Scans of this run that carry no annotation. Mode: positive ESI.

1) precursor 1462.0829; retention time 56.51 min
577.6240 | 66.4
603.6382 | 100.0
604.5465 | 3.1
718.6035 | 45.5
744.6504 | 78.7

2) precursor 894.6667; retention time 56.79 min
304.2592 | 6.8
318.2744 | 5.0
506.5078 | 9.6
507.4403 | 5.0
508.4216 | 9.5
591.6273 | 29.4
605.7749 | 15.4
610.6827 | 4.9
626.6770 | 6.1
627.8380 | 5.3
628.8329 | 4.6
637.8137 | 10.7
638.7156 | 7.9
639.6962 | 51.4
649.7445 | 16.3
709.7600 | 47.5
711.6387 | 4.5
749.8824 | 4.4
753.8005 | 10.1
762.0184 | 4.9
762.7836 | 41.2
763.8191 | 100.0
771.8505 | 5.6
773.7164 | 44.2
810.7102 | 26.6
835.1139 | 10.8
835.8469 | 7.8
836.8313 | 29.9
837.8333 | 12.3
849.1417 | 6.0
858.8456 | 14.7
859.8904 | 8.1
862.8472 | 19.6
876.1586 | 10.6
876.8300 | 88.6
877.9135 | 21.9

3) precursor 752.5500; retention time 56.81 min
184.0743 | 2.7
359.3210 | 7.9
360.3207 | 16.2
361.3227 | 12.6
363.3778 | 10.9
364.3727 | 15.4
365.3460 | 16.7
366.3134 | 8.4
387.3941 | 3.6
388.3882 | 7.2
389.4009 | 7.1
390.3644 | 41.3
391.3474 | 9.5
392.3753 | 45.0
393.3688 | 59.5
394.3795 | 31.3
414.3637 | 2.9
611.6517 | 100.0
693.6967 | 2.9
733.7080 | 6.5
734.6835 | 46.0
735.4519 | 2.5

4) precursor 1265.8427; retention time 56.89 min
309.3442 | 22.3
338.8535 | 26.0
354.6828 | 9.3
370.3751 | 8.2
376.4508 | 8.2
408.0274 | 8.0
494.7657 | 35.8
629.6428 | 18.7
634.8815 | 47.3
641.4476 | 26.2
655.5477 | 10.3
657.9751 | 17.1
663.5128 | 22.6
678.1290 | 9.0
715.2693 | 16.2
716.0146 | 33.9
756.9801 | 7.1
790.0485 | 8.0
795.7659 | 7.0
796.8850 | 24.9
805.2227 | 12.4
837.5740 | 29.1
857.4939 | 12.3
877.6680 | 13.2
882.4264 | 7.5
959.0055 | 25.8
982.2480 | 18.8
1042.9460 | 18.9
1058.5977 | 52.3
1069.6509 | 10.2
1103.6576 | 27.8
1154.0819 | 26.1
1205.0981 | 25.6
1248.1785 | 100.0
1255.9132 | 11.8
1259.0688 | 13.9

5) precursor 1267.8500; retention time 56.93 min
260.1373 | 28.8
311.3595 | 16.8
482.4066 | 25.9
521.5145 | 32.1
530.2924 | 21.9
551.6855 | 36.5
561.4691 | 24.5
615.7051 | 17.6
619.9672 | 29.5
664.2941 | 31.7
735.3207 | 20.2
751.5950 | 56.5
786.7081 | 35.7
907.1528 | 35.9
922.6123 | 21.2
944.1530 | 16.6
946.0377 | 20.0
961.0840 | 52.2
990.0907 | 23.8
999.7615 | 34.4
1004.0627 | 41.9
1005.7865 | 36.1
1024.0206 | 20.4
1027.8027 | 37.4
1045.2235 | 32.6
1047.6610 | 19.7
1082.9155 | 20.6
1107.0759 | 36.9
1115.1687 | 24.0
1127.2001 | 24.8
1190.1649 | 27.3
1208.0944 | 60.2
1212.0385 | 45.1
1232.2621 | 51.4
1250.1483 | 100.0
1250.9667 | 73.7

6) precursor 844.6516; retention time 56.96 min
184.1500 | 9.7
267.2957 | 2.9
309.3606 | 4.9
479.3877 | 2.2
505.6658 | 4.0
506.4994 | 8.2
558.6869 | 2.3
588.6576 | 2.0
589.7511 | 5.4
640.8643 | 2.6
659.7605 | 96.3
660.7784 | 3.5
682.6929 | 2.3
686.0437 | 2.2
703.7281 | 27.5
784.7715 | 3.4
785.6832 | 15.8
786.7211 | 100.0
787.7188 | 2.3
788.6235 | 3.9
790.7253 | 2.7
799.6372 | 2.6
800.9313 | 2.5
801.6309 | 2.6
809.0615 | 2.6
812.8934 | 4.4
826.7004 | 10.8
827.8722 | 8.7

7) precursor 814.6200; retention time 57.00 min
184.0624 | 100.0
185.0676 | 27.6
186.0473 | 11.7
629.7216 | 4.4
673.6281 | 4.2
716.7772 | 3.5
754.5885 | 2.1
755.6255 | 11.3
771.6460 | 7.6
796.8738 | 4.0

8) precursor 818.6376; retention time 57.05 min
184.0787 | 50.2
506.5540 | 2.3
562.4991 | 2.9
563.7589 | 8.8
605.6431 | 2.0
632.7966 | 2.4
633.7441 | 100.0
634.6771 | 2.1
677.6920 | 60.9
706.7922 | 2.0
758.9254 | 2.9
759.7869 | 26.3
760.7582 | 15.4
775.7812 | 16.2
800.8436 | 19.4
801.7968 | 5.5
808.7570 | 2.3

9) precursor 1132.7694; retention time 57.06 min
309.3707 | 34.9
326.3282 | 5.6
363.1058 | 5.6
418.4604 | 7.8
450.3508 | 5.6
481.3393 | 5.6
498.4840 | 14.0
506.4012 | 11.4
528.4821 | 8.0
530.4539 | 7.1
603.5999 | 9.8
740.7709 | 7.6
752.6279 | 6.0
762.7183 | 10.6
776.2061 | 8.3
780.8811 | 10.1
824.6276 | 7.6
833.8885 | 6.6
848.7350 | 14.4
849.9637 | 7.7
914.0031 | 7.1
928.8057 | 6.6
930.8799 | 10.3
1000.5111 | 6.8
1019.0295 | 6.2
1020.9939 | 27.4
1044.1406 | 6.4
1058.8506 | 9.4
1074.8167 | 6.5
1098.8325 | 9.6
1100.8607 | 11.7
1103.6880 | 11.6
1105.6954 | 7.3
1114.8843 | 100.0
1115.6621 | 18.8
1116.3060 | 7.2

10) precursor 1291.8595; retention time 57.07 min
591.5381 | 2.2
620.1531 | 2.2
627.7078 | 2.6
655.3542 | 2.1
659.0946 | 2.6
659.8679 | 2.3
839.8766 | 2.2
984.7617 | 5.0
996.8602 | 3.0
997.9165 | 13.0
998.8885 | 60.2
1000.0884 | 51.8
1000.9541 | 100.0
1002.0137 | 7.0
1088.7534 | 2.8
1202.4729 | 3.2
1218.6985 | 3.1
1248.1738 | 5.0
1261.7795 | 2.2
1274.0529 | 8.2
1275.8837 | 2.6

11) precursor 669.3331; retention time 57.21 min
277.2537 | 7.0
295.2953 | 67.3
340.0329 | 19.9
538.6457 | 2.3
613.6088 | 5.9
650.6977 | 13.0
652.2038 | 100.0
652.8963 | 2.7

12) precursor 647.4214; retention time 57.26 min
479.2330 | 13.1
535.2959 | 55.9
591.3590 | 100.0
647.4218 | 88.2

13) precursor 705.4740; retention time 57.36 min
184.0305 | 100.0
184.9905 | 11.7
227.1682 | 24.8
228.1935 | 4.7
255.1603 | 5.9
283.2932 | 5.1
311.3169 | 35.4
312.3518 | 9.8
340.3931 | 2.1
364.3480 | 4.2
365.3496 | 6.6
366.4161 | 5.0
563.6465 | 3.7
564.6130 | 9.0
593.5336 | 3.2
631.6898 | 2.7
644.8599 | 3.2
645.8282 | 6.2
646.7090 | 2.5
647.6924 | 10.8
648.6027 | 4.4
649.5535 | 18.1
658.8109 | 2.2
669.7757 | 3.3
673.7656 | 2.9
686.7583 | 31.9
687.7031 | 41.3
688.6672 | 6.0

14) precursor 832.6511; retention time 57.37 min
95.0856 | 2.5
124.9999 | 5.9
146.9817 | 28.9
184.0732 | 100.0
246.0887 | 8.2
341.3047 | 3.9
627.5335 | 2.7
649.5142 | 12.5

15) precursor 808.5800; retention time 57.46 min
124.9997 | 3.0
146.9817 | 37.8
184.0732 | 100.0
246.0888 | 2.0
603.5342 | 13.2
625.5161 | 17.5
749.5096 | 2.8

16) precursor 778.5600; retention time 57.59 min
184.0825 | 13.9
185.0509 | 4.3
186.0531 | 3.6
385.3258 | 17.9
386.3434 | 32.8
387.3484 | 23.2
389.3794 | 14.7
390.3201 | 37.3
392.3443 | 68.9
393.3439 | 100.0
394.3073 | 48.3
394.9721 | 2.7
637.6613 | 7.2
759.7087 | 8.9
760.6875 | 52.0

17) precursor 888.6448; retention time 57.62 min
184.0302 | 100.0
184.7816 | 2.2
262.1194 | 3.2
278.1520 | 3.0
283.2802 | 3.2
284.2881 | 2.2
310.2464 | 2.2
504.5034 | 4.4
624.6417 | 3.7
627.7744 | 4.7
632.6764 | 2.3
633.7440 | 5.5
790.7590 | 7.8
813.8424 | 2.1
828.5623 | 8.0
829.6448 | 2.9
830.8198 | 4.2
853.0343 | 3.7
853.8971 | 6.1
856.7764 | 3.5
870.1749 | 6.7
870.9083 | 17.9
871.7776 | 4.9

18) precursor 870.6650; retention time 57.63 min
184.0354 | 11.0
246.1125 | 13.8
251.0595 | 2.9
262.1355 | 5.0
307.2552 | 24.2
309.2795 | 49.4
482.4169 | 10.0
586.3580 | 3.0
603.6692 | 5.1
604.8231 | 3.0
614.7977 | 6.3
615.8083 | 6.8
625.6782 | 3.3
683.7648 | 3.9
684.8214 | 4.2
685.7301 | 100.0
686.7635 | 2.9
687.6631 | 9.6
729.6893 | 48.1
730.4547 | 3.4
742.8669 | 4.1
749.6831 | 7.4
758.8827 | 2.9
772.8032 | 3.3
794.8539 | 4.3
807.7460 | 4.9
811.0177 | 14.8
811.6957 | 32.3
812.7920 | 20.3
834.3357 | 3.5
834.9446 | 3.6
838.7522 | 7.1
851.8987 | 8.0
852.8210 | 57.3
853.7603 | 14.3
862.1835 | 5.6

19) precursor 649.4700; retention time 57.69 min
425.1856 | 5.5
439.2046 | 5.2
480.2770 | 4.2
481.2466 | 37.6
495.2649 | 14.0
535.3333 | 5.5
536.3368 | 50.3
537.3447 | 100.0
551.3259 | 2.1
592.4028 | 5.7
593.4086 | 26.4

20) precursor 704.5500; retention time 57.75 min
95.0853 | 2.2
109.1010 | 2.1
184.0729 | 79.9
185.0767 | 5.6
266.2557 | 2.3
266.2836 | 2.0
267.2875 | 2.6
313.2735 | 8.8
314.2764 | 11.7
315.2787 | 4.1
339.2890 | 54.1
340.2924 | 100.0
341.2949 | 64.9
364.2610 | 8.9
365.2635 | 14.6
366.2672 | 8.4

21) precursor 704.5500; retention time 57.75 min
184.1041 | 6.7
314.3872 | 2.3
339.3568 | 13.8
340.3647 | 23.4
341.3712 | 16.4
364.3444 | 65.9
365.3455 | 100.0
366.3597 | 59.0
390.4167 | 10.4
391.3641 | 14.2
392.3630 | 8.6
563.7709 | 12.9
685.8201 | 2.1
686.7022 | 38.5

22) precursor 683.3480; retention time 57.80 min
283.2786 | 2.4
291.3255 | 15.1
309.3434 | 100.0
340.0433 | 27.1
459.4720 | 2.4
515.5303 | 2.4
537.7388 | 7.5
552.8689 | 7.9
559.6952 | 5.2
562.6760 | 3.6
581.6834 | 2.5
584.7989 | 3.6
625.8127 | 3.9
626.6058 | 4.4
627.7023 | 12.8
647.8025 | 2.2
664.7023 | 22.6
665.8081 | 50.7
666.4453 | 83.2

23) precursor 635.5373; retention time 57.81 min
307.3174 | 25.6
309.3432 | 2.3
523.3738 | 8.8
579.4424 | 100.0
617.6910 | 13.1
618.6334 | 7.2

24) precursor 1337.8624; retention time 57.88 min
274.2422 | 11.3
318.3144 | 14.6
443.4590 | 11.0
542.9496 | 11.7
566.6860 | 22.8
646.7737 | 18.4
655.8593 | 13.2
687.7203 | 20.0
694.7871 | 13.1
771.8149 | 14.5
774.9476 | 12.3
800.8861 | 13.4
812.2058 | 14.9
820.7799 | 11.1
949.8896 | 16.8
958.0406 | 21.4
971.9991 | 25.2
972.9752 | 27.8
1014.1342 | 15.6
1017.8159 | 10.8
1098.0885 | 15.7
1133.8049 | 16.0
1134.9519 | 30.1
1189.1190 | 11.4
1195.9077 | 12.9
1218.3049 | 13.8
1265.5782 | 22.2
1275.7156 | 35.1
1277.5734 | 11.9
1278.3376 | 39.6
1302.3129 | 11.4
1304.0590 | 20.3
1306.1632 | 19.2
1320.2283 | 100.0
1321.1606 | 43.3
1330.3413 | 27.5

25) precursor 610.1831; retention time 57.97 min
149.0448 | 16.2
167.0554 | 5.3
221.0841 | 25.1
225.0427 | 2.6
239.0947 | 16.9
266.9986 | 3.3
281.0511 | 12.5
285.0095 | 26.4
299.0616 | 21.9
344.9763 | 5.0
355.0696 | 100.0
400.9847 | 10.6
415.0364 | 10.1
418.9951 | 7.9
489.0551 | 2.6

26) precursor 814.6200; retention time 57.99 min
184.0058 | 100.0
185.0238 | 24.2
186.0012 | 11.1
629.6014 | 6.5
755.7156 | 5.1
771.6140 | 10.9

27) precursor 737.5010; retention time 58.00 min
102.0913 | 10.5
116.1068 | 5.6
123.1167 | 21.4
124.9993 | 2.0
146.9818 | 5.1
184.0730 | 39.2
185.0765 | 13.9
186.0774 | 9.6
187.0816 | 2.0
311.2941 | 22.7
328.3253 | 2.1
368.3517 | 100.0
394.3679 | 6.0

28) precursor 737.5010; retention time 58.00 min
184.0554 | 11.4
185.0883 | 4.2
368.3954 | 100.0
369.2800 | 2.1
394.4780 | 2.3
450.4362 | 3.6
613.6283 | 17.9
639.6315 | 2.5
679.7111 | 2.8
690.6794 | 7.9
702.4075 | 3.4
718.7568 | 3.9
719.7371 | 8.9
720.6095 | 4.9

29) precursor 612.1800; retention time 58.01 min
149.0447 | 24.9
150.0437 | 3.4
151.0413 | 4.5
167.0553 | 8.0
221.0839 | 28.9
222.0841 | 8.5
223.0803 | 11.8
225.0428 | 3.2
239.0944 | 19.0
240.0948 | 6.3
241.0912 | 8.3
266.9974 | 2.5
281.0508 | 11.4
282.0514 | 4.7
283.0480 | 8.1
285.0094 | 26.0
286.0093 | 11.5
287.0063 | 18.6
299.0614 | 19.4
300.0620 | 8.7
301.0584 | 15.4
344.9761 | 3.2
346.9731 | 4.3
355.0695 | 65.1
356.0701 | 40.9
357.0671 | 100.0
400.9843 | 4.5
401.9843 | 4.6
402.9821 | 14.3
415.0368 | 4.0
416.0367 | 4.0
417.0341 | 14.0
418.9952 | 3.2
419.9945 | 3.5
420.9926 | 9.2
491.0516 | 3.5

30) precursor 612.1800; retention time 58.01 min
221.1040 | 5.2
222.1029 | 2.2
223.1209 | 2.5
281.0887 | 4.3
282.0822 | 2.8
283.1325 | 3.9
355.1472 | 71.8
356.1401 | 59.5
357.1057 | 100.0
357.9428 | 2.5
371.1516 | 3.9
372.1242 | 4.1
373.0981 | 5.7
555.4965 | 3.1
578.4254 | 2.4
579.2264 | 9.2
594.1020 | 2.4
595.1791 | 6.8

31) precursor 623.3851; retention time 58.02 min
399.1352 | 3.1
455.1976 | 24.5
511.2602 | 100.0
567.3223 | 30.1
623.3848 | 3.1

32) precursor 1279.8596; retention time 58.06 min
557.7122 | 23.5
587.6013 | 23.6
609.5054 | 37.8
616.5043 | 24.3
617.5400 | 41.4
630.6826 | 21.4
645.5524 | 59.3
657.6719 | 35.4
668.6686 | 24.2
819.9933 | 28.0
871.1289 | 37.4
871.7460 | 60.3
894.7804 | 23.9
911.6927 | 27.5
920.4480 | 26.7
948.1273 | 26.9
955.8961 | 25.6
970.7065 | 23.0
971.8076 | 39.6
997.7074 | 34.6
1004.8619 | 26.1
1010.1279 | 28.2
1016.2809 | 22.7
1033.9174 | 59.2
1123.0369 | 44.4
1140.0253 | 65.9
1154.2498 | 31.8
1163.2889 | 24.0
1184.1993 | 39.5
1191.5398 | 25.3
1217.8519 | 28.2
1232.3561 | 41.5
1235.9679 | 47.6
1241.2550 | 45.3
1262.3411 | 100.0
1263.4716 | 44.1

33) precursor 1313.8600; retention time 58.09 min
420.1889 | 3.5
541.7936 | 5.0
568.8701 | 3.3
645.6947 | 3.1
661.4489 | 3.1
687.4454 | 4.7
720.8768 | 2.3
727.8153 | 2.8
740.7832 | 2.8
744.7723 | 4.0
745.9045 | 16.3
746.8026 | 100.0
747.8386 | 21.3
748.8497 | 17.4
758.8065 | 6.3
762.0556 | 3.2
774.7986 | 30.4
861.9714 | 4.0
931.1425 | 3.2
1000.1447 | 2.7
1002.7891 | 3.1
1023.0763 | 48.5
1029.8689 | 5.8
1044.9006 | 2.8
1056.8756 | 4.9
1058.0670 | 5.3
1204.9126 | 2.7
1206.3580 | 7.1
1236.2495 | 2.8
1236.8975 | 5.0
1254.1406 | 5.8
1256.1621 | 3.4
1258.5681 | 2.3
1282.2878 | 9.7
1296.1576 | 18.6
1297.1908 | 4.5

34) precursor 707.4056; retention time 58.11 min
184.0566 | 23.3
185.0036 | 2.3
322.0960 | 30.1
333.3860 | 25.7
351.3918 | 100.0
564.6802 | 2.6
565.6833 | 12.9
566.6654 | 5.7
651.6476 | 2.6
688.8722 | 11.4
690.3390 | 68.0

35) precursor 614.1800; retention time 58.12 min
149.0446 | 24.1
151.0414 | 12.7
167.0555 | 8.3
221.0838 | 22.2
222.0849 | 12.8
223.0804 | 24.7
239.0947 | 14.7
240.0954 | 8.6
241.0913 | 16.2
281.0506 | 5.5
283.0480 | 15.0
285.0094 | 17.1
286.0092 | 13.7
287.0063 | 34.6
288.0067 | 10.1
289.0045 | 8.7
299.0615 | 11.9
300.0620 | 9.4
301.0583 | 24.5
302.0594 | 7.5
303.0569 | 5.8
346.9738 | 5.9
355.0693 | 22.5
356.0699 | 32.5
357.0671 | 100.0
358.0674 | 47.9
359.0648 | 58.5
402.9817 | 9.3
403.9827 | 6.6
404.9794 | 10.1
417.0333 | 7.2
418.0349 | 5.5
419.0324 | 9.6
420.9918 | 8.5
421.9922 | 6.3
422.9907 | 8.2

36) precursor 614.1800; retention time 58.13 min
221.0453 | 3.1
223.0642 | 3.9
268.9960 | 2.2
283.0664 | 5.2
284.0845 | 2.0
355.1345 | 19.3
356.1101 | 32.4
357.1232 | 100.0
358.1008 | 56.7
359.0617 | 57.0
359.8157 | 2.4
373.0973 | 5.9
374.1178 | 3.4
375.1425 | 3.9
581.2069 | 9.5
595.6751 | 2.1
596.5076 | 3.2
597.2308 | 6.7

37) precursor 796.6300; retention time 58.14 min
184.0319 | 53.5
184.9337 | 4.0
613.6110 | 9.7
654.9094 | 5.2
655.6865 | 100.0
656.6157 | 2.0
737.5889 | 53.3

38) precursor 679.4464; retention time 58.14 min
95.0857 | 2.4
97.1014 | 2.0
184.0735 | 6.7
510.2838 | 5.5
511.2920 | 6.3
549.3144 | 4.6
565.3436 | 4.5
566.3464 | 44.1
567.3503 | 100.0
605.3768 | 3.8
622.4100 | 12.9
623.4124 | 63.7

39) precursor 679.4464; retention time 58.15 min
538.6797 | 16.8
566.4960 | 6.0
567.4923 | 8.1
621.6798 | 7.5
622.5663 | 42.7
623.5638 | 100.0
624.5952 | 3.0
647.7468 | 2.3
660.8298 | 7.3
661.7506 | 18.3
662.7373 | 7.8

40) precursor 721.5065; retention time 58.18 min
184.0532 | 100.0
185.0392 | 16.7
186.0351 | 3.7
598.6654 | 2.1
663.5437 | 15.0
704.7770 | 2.1
705.6099 | 2.3

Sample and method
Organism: Homo sapiens
Mass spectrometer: LTQ Orbitrap Velos
Time: 24 h
Treatment: mock infection (control)
Method: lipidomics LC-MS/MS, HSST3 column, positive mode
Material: primary lung fibroblasts
Project: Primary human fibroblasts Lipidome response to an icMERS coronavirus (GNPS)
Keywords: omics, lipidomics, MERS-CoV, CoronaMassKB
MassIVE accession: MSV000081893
